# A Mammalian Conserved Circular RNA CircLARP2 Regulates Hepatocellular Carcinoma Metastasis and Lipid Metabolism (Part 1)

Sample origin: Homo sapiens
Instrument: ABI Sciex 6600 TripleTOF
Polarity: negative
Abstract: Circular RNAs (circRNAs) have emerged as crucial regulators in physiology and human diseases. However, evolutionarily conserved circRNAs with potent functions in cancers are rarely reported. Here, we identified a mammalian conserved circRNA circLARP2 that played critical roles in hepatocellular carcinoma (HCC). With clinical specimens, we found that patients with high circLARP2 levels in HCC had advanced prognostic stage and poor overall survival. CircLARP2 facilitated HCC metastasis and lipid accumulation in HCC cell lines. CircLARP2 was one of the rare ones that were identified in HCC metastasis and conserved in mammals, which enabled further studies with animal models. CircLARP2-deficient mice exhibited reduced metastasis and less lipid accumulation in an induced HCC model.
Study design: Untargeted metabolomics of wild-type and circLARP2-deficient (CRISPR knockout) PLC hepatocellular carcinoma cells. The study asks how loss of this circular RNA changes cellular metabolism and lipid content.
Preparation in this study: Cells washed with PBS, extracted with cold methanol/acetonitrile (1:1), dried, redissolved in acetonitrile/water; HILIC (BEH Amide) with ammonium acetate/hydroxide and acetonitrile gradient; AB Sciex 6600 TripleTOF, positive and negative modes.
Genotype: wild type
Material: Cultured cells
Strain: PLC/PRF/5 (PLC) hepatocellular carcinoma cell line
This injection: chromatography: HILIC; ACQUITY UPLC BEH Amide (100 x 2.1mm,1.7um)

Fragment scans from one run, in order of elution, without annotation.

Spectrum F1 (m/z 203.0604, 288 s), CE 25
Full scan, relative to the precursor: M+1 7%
[203.0603,245];[201.0443,31]
[175.0650,22];[161.0129,1000]
[158.9973,47];[156.9987,58]
[118.9655,107];[114.9381,75]

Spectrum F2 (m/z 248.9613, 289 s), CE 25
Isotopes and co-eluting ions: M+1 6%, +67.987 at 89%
[180.9733,25];[180.9234,78]
[180.9120,142];[112.9849,1000]

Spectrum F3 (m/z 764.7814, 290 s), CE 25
[278.9142,600];[182.9043,635]
[112.9845,1000];[108.9069,846]

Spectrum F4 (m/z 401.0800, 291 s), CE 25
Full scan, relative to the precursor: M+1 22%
[357.0909,508];[331.1122,430]
[313.0983,311];[301.9023,173]
[264.9385,240];[264.8775,201]
[248.9101,160];[246.0588,122]
[225.8112,132];[214.0313,306]
[174.9563,156];[112.9851,1000]

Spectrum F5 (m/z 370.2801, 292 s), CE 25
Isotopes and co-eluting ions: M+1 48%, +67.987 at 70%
[215.8625,260];[174.9557,483]
[166.9241,1000];[164.9283,281]

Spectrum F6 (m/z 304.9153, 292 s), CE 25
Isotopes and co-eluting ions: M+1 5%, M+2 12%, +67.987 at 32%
[304.9158,28];[174.9559,1000]
[146.9608,161]

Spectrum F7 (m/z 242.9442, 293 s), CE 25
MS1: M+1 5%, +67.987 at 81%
[174.9559,1000];[146.9608,245]

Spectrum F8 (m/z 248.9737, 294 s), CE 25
[248.9740,864];[213.9098,25]
[180.9733,27];[180.9238,65]
[180.9121,151];[112.9849,1000]

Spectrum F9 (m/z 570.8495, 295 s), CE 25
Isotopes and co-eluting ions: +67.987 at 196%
[434.8743,368];[322.3128,95]
[304.9151,1000];[226.8783,83]
[214.1192,150];[214.0976,235]
[182.2163,83];[174.9559,346]

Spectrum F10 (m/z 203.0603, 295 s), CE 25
[203.0601,202];[201.0452,27]
[184.9504,25];[175.0656,27]
[161.0129,1000];[158.9977,45]
[156.9988,65];[118.9656,89]
[114.9381,68]

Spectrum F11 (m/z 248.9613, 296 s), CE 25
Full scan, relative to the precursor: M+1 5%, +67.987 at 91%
[180.9734,27];[180.9238,75]
[180.9120,127];[112.9849,1000]

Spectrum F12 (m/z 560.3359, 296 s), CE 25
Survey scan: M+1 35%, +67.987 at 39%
[524.8113,26];[492.3483,1000]
[390.8214,26];[305.1324,27]
[301.9040,28];[294.8875,25]
[288.9370,110];[278.9169,33]
[214.8572,39];[196.0380,95]
[174.9544,37];[173.8444,25]
[90.0086,22]

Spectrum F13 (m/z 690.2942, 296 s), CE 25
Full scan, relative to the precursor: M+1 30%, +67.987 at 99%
[622.3076,1000];[576.3004,143]
[492.3466,124];[378.1745,112]
[356.8311,139];[328.2529,115]
[174.9565,259];[112.9851,229]
[102.9569,127];[92.0002,105]
[75.0387,106]

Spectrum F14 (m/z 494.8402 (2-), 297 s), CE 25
[428.2703,788];[370.7509,933]
[290.9401,1000];[237.5879,704]
[222.9625,729];[126.9795,700]
[107.6813,753];[99.4768,843]
[87.4875,645];[84.2051,717]

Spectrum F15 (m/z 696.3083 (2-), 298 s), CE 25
[1218.2354,149];[1045.7048,152]
[560.3366,462];[492.3481,1000]
[449.8245,139];[444.0908,144]
[398.7780,119];[356.8607,171]
[288.9387,172];[288.0885,120]
[213.8105,474];[174.9566,143]
[112.9848,409];[108.4495,137]
[82.1583,130]

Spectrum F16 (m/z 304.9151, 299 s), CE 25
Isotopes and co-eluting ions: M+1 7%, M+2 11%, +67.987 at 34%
[304.9149,30];[174.9559,1000]
[146.9608,161]

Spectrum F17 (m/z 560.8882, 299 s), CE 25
[493.3521,1000];[492.3472,125]
[294.8833,118];[288.9374,520]
[278.9153,206];[251.0828,102]
[174.9556,199];[171.1619,93]
[145.9707,82]

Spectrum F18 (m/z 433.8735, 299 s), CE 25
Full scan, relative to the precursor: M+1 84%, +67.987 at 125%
[416.9138,223];[213.7927,951]
[174.9562,1000];[166.4902,200]
[111.7069,242];[109.7387,181]
[100.5063,244]

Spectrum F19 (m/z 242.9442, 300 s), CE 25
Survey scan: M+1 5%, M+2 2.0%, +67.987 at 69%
[174.9559,1000];[146.9607,276]

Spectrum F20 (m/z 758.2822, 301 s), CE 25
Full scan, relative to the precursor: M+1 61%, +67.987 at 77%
[714.6096,208];[622.3085,1000]
[510.7123,208];[313.6822,200]
[174.9556,288];[161.1702,183]
[112.9846,315]

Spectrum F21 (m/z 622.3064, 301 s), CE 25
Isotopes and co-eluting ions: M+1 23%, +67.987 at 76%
[622.3047,1000];[492.3468,264]
[362.9275,48];[304.9147,56]
[174.9556,47];[149.8853,42]
[115.9548,45];[100.1073,43]
[84.0251,48]

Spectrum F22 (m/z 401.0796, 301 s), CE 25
[357.0887,528];[333.0070,115]
[331.1087,563];[313.0998,325]
[264.9388,199];[264.8753,256]
[248.9046,157];[180.9715,122]
[112.9848,1000];[80.8856,102]

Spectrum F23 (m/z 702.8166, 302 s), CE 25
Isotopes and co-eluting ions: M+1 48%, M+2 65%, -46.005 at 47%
[430.8675,416];[351.2549,529]
[304.9160,1000];[294.8891,589]
[278.9165,524];[174.9552,670]
[112.9850,729];[102.9816,424]

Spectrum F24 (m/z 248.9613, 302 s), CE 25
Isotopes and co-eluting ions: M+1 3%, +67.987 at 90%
[180.9727,30];[180.9236,81]
[180.9120,139];[112.9849,1000]

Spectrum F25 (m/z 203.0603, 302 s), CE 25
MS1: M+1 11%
[203.0602,243];[184.9500,22]
[175.0647,22];[161.0128,1000]
[158.9970,55];[156.9990,67]
[146.9607,22];[118.9660,104]
[114.9380,73]

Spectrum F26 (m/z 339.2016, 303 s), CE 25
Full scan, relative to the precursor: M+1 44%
[339.2009,1000];[310.9164,94]
[288.9016,104];[217.9744,126]
[183.1768,79]

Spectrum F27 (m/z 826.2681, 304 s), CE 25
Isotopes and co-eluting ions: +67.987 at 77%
[622.3036,1000];[141.0139,571]
[112.9850,682];[76.0192,594]

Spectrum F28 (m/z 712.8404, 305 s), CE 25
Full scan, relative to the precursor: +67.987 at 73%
[680.4941,90];[372.9049,170]
[332.1874,90];[304.9150,1000]
[290.8430,105];[213.7617,332]
[196.1427,90];[174.9558,207]
[112.9852,242];[96.9825,86]

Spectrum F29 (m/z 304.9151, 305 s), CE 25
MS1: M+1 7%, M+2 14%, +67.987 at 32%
[304.9142,31];[174.9559,1000]
[146.9607,166]

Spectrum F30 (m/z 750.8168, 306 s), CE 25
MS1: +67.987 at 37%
[520.6174,395];[506.0288,390]
[478.8707,701];[410.8772,729]
[301.9067,605];[214.0330,1000]
[214.0118,640];[185.0943,352]
[112.9851,537]

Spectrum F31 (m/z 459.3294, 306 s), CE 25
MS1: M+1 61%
[459.3292,1000];[307.7741,92]
[254.9206,81];[216.1698,138]
[195.2314,74];[174.9555,170]

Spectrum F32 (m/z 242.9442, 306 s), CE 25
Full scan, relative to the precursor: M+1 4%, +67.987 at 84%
[174.9559,1000];[146.9607,271]

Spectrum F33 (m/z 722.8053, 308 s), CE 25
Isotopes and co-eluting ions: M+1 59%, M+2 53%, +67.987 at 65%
[675.7754,384];[603.0836,354]
[382.8755,565];[304.9153,1000]
[301.9048,422];[295.1760,371]
[112.9850,799]

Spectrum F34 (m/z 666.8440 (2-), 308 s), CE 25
[450.9149,431];[394.9021,752]
[364.1463,410];[358.1204,398]
[326.9158,397];[284.1205,362]
[242.9448,1000];[190.9283,474]
[174.9561,909];[145.9610,398]
[112.9847,956];[103.0584,397]
[94.6859,476];[90.9009,364]
[87.2307,371]

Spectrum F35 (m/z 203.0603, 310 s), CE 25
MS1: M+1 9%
[203.0604,224];[201.0441,24]
[175.0647,24];[161.0129,1000]
[158.9975,45];[156.9984,64]
[139.1828,20];[118.9657,87]
[114.9379,75]

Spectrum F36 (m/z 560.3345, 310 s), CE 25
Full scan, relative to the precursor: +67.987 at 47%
[492.3477,1000];[397.8734,81]
[397.8120,78];[288.9370,308]
[278.9157,110];[196.0374,110]
[174.9547,135];[88.9279,77]

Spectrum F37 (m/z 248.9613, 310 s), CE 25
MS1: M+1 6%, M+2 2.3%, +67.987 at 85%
[180.9730,26];[180.9238,76]
[180.9122,144];[112.9849,1000]

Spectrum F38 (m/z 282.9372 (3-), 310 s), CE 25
[671.7791,102];[634.9001,99]
[301.9507,156];[214.9492,278]
[174.9570,117];[168.7608,92]
[152.9783,247];[150.7632,84]
[146.9819,127];[146.9606,1000]
[137.2753,110];[131.6235,96]
[109.1137,89];[75.5963,94]

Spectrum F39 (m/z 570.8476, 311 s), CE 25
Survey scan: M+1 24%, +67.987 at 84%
[434.8720,354];[304.9147,1000]
[223.7613,96];[215.0527,191]
[203.0728,80];[174.9559,343]
[112.9847,111]

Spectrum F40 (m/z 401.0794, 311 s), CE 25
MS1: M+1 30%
[357.0911,461];[331.1101,574]
[313.0999,298];[301.9105,168]
[272.2801,122];[264.9404,208]
[251.9557,129];[248.9005,176]
[196.8877,149];[189.8822,126]
[180.9727,162];[112.9851,1000]

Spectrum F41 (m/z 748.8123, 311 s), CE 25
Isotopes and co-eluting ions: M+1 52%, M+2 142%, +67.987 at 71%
[476.8595,629];[408.8725,1000]
[347.2942,329];[322.6761,329]
[215.2076,644];[112.9844,602]

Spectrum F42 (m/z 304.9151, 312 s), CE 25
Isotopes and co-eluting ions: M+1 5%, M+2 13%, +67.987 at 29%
[304.9148,34];[174.9559,1000]
[146.9607,172]

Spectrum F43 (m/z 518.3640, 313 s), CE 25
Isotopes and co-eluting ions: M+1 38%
[518.3627,1000];[306.8671,169]
[304.9132,242];[207.0436,182]
[196.0382,220];[174.9564,354]
[90.9053,163]

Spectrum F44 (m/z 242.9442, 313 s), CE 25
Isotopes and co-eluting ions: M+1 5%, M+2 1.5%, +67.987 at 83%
[174.9559,1000];[146.9608,274]

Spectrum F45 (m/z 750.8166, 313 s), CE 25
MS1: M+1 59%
[539.7413,432];[426.7873,367]
[410.8816,1000];[216.2107,680]
[176.2194,365];[146.0083,358]
[112.9854,753];[104.9846,368]
[102.9563,451]

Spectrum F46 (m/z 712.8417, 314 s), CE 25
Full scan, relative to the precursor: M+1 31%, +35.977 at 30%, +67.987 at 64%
[572.8418,88];[440.8933,108]
[372.9062,190];[304.9151,1000]
[225.0812,91];[174.9563,159]
[112.9848,230];[102.9560,102]
[81.0411,71]

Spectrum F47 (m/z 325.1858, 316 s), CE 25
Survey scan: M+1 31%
[325.1852,1000];[304.9044,50]
[218.7771,52];[214.9613,53]
[210.9505,78];[189.0080,314]
[188.9504,56];[188.9317,54]
[174.9563,143];[146.9606,92]
[144.9041,55];[126.9044,54]
[104.9535,47]

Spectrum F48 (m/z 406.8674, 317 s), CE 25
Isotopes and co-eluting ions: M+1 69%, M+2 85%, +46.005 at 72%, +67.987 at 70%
[288.9031,422];[270.8897,604]
[213.7052,1000];[138.2675,300]
[116.7979,313];[88.7321,329]

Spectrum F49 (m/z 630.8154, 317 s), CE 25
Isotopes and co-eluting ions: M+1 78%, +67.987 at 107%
[426.8521,573];[387.2231,504]
[270.5311,469];[234.3482,510]
[215.7000,1000];[154.7850,484]
[112.9852,710];[94.7178,465]
[91.5573,465];[81.6530,480]

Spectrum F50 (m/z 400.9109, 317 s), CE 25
[395.1676,141];[357.0897,439]
[357.0402,120];[331.1100,434]
[313.1006,444];[301.9044,181]
[264.9392,249];[264.8778,264]
[246.1879,132];[180.9733,188]
[174.9568,148];[159.0321,126]
[112.9848,1000]

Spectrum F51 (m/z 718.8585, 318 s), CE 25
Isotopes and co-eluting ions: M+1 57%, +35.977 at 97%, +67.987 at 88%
[378.9214,341];[359.4380,255]
[310.9337,446];[242.9442,1000]
[215.8110,531];[206.7755,210]
[174.9566,771];[132.1099,269]
[112.9849,421]

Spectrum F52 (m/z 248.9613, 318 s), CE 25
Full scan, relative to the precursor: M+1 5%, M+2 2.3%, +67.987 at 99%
[180.9728,27];[180.9237,76]
[180.9120,127];[112.9849,1000]

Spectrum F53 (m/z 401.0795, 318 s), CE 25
[357.0901,519];[331.1104,606]
[313.0985,383];[301.9059,256]
[214.0609,438];[214.0358,238]
[201.8980,146];[190.0496,148]
[180.9735,162];[174.9561,152]
[165.1133,137];[112.9847,1000]

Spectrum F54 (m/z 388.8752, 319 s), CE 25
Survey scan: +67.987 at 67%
[377.3522,90];[252.9100,164]
[222.8581,79];[184.9499,117]
[174.9560,1000]

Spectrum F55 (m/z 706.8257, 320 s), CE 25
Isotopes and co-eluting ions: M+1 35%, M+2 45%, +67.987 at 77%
[434.8738,1000];[304.9159,985]
[222.0792,250];[183.1546,209]
[174.9568,290];[129.9750,239]
[112.9850,354]

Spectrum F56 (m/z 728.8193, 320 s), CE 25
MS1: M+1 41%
[388.8916,615];[304.9163,1000]
[269.1920,437];[241.8798,405]
[174.9563,545];[118.1571,379]
[112.9851,930];[86.0260,302]

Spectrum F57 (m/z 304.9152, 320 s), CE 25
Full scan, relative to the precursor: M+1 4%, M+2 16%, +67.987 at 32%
[304.9153,35];[174.9559,1000]
[146.9608,167]

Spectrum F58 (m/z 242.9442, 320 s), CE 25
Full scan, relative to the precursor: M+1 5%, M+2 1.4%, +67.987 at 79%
[174.9559,1000];[146.9608,268]

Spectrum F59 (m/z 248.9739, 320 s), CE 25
[248.9739,873];[180.9724,29]
[180.9233,67];[180.9119,132]
[112.9849,1000]

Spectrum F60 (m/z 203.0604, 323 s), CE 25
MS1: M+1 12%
[203.0602,226];[201.0441,30]
[184.9498,21];[161.0129,1000]
[158.9971,48];[156.9989,68]
[118.9657,92];[114.9379,56]

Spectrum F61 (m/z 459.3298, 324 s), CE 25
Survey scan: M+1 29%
[459.3286,1000];[254.9218,47]
[214.1078,114];[174.9563,44]
[106.9425,38]

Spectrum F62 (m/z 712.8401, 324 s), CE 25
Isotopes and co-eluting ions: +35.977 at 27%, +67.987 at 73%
[372.9068,174];[304.9152,1000]
[214.2416,218];[174.9562,224]
[112.9849,237]

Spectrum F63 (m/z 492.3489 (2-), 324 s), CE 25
[492.3487,1000];[378.4484,88]
[322.1717,87];[294.8871,138]
[288.9363,468];[288.9025,98]
[220.9664,89];[217.9675,107]
[174.9557,150];[139.5275,89]
[117.6389,79];[95.0141,80]
